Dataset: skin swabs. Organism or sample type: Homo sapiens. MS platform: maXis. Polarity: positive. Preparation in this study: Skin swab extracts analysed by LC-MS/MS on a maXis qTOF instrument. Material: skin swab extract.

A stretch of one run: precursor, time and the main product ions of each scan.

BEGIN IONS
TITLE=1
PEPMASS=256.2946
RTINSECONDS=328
131.0830 86
153.1236 56
173.1329 68
177.1630 74
195.1498 100
239.1509 78
END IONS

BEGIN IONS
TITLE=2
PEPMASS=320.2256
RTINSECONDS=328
121.0765 23
179.1036 23
181.0968 18
189.1622 23
193.1245 19
193.8934 18
220.0935 23
245.2330 31
255.2136 26
262.1853 21
274.2303 41
289.1935 21
301.2132 100
302.2169 18
END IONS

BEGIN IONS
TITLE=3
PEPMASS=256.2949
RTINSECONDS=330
103.0650 6
151.1106 7
239.0784 2
256.2970 100
END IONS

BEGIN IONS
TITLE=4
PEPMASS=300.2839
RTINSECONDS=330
91.0501 1
104.0684 2
106.0499 1
109.0995 2
155.0800 1
173.1285 1
227.1372 1
245.1593 1
250.1324 1
253.2004 2
255.1777 1
255.2103 2
282.2810 2
300.2880 100
END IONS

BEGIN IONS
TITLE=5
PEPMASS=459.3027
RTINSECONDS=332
177.1618 5
187.1486 22
188.1504 6
201.1591 7
377.2816 7
395.2915 25
396.2976 6
397.2683 6
397.3059 5
439.2881 4
439.3589 5
441.2998 100
442.3036 23
457.3525 4
END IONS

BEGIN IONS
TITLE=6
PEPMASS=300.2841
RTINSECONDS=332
99.1122 4
109.0992 5
121.0995 6
153.0644 4
161.1323 4
179.0819 4
191.0482 4
227.1380 5
253.1960 6
255.2142 6
276.1714 4
282.2383 4
298.2350 4
300.2853 100
END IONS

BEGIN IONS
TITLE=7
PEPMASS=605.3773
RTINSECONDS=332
169.0253 19
191.1298 19
243.2032 20
260.1162 27
289.1767 44
294.1149 19
339.1524 23
339.1872 54
352.2739 20
516.3069 19
585.2567 18
592.3036 29
602.3739 20
605.3794 100
END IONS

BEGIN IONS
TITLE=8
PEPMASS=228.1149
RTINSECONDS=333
123.0786 18
206.1034 14
210.1127 11
228.1184 100
END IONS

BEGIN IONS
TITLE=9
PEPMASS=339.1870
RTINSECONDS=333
177.0878 4
195.1172 4
291.2225 6
299.2054 4
301.2097 4
320.2265 4
321.1789 54
321.2628 35
322.1770 16
322.2577 3
323.1819 3
337.0673 5
337.2328 6
339.1905 100
END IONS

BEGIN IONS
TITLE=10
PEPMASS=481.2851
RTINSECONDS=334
103.0755 60
109.0998 47
122.0991 67
153.1004 46
256.1804 53
290.9542 42
307.2144 48
315.2659 100
321.1826 54
337.1069 44
353.1712 44
422.1445 44
457.2690 45
464.3757 65
END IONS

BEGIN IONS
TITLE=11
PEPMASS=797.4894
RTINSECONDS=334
321.1774 23
335.2153 19
336.2255 34
339.1932 100
340.1890 27
377.2102 14
380.2242 23
481.2976 28
482.2868 24
512.2159 19
578.3331 15
794.5193 31
795.4447 17
797.4788 21
END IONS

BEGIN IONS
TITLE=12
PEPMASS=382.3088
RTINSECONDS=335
89.0592 6
107.0707 5
133.0836 5
171.1711 6
239.1469 10
343.2281 4
365.2869 100
366.2919 26
382.3070 6
END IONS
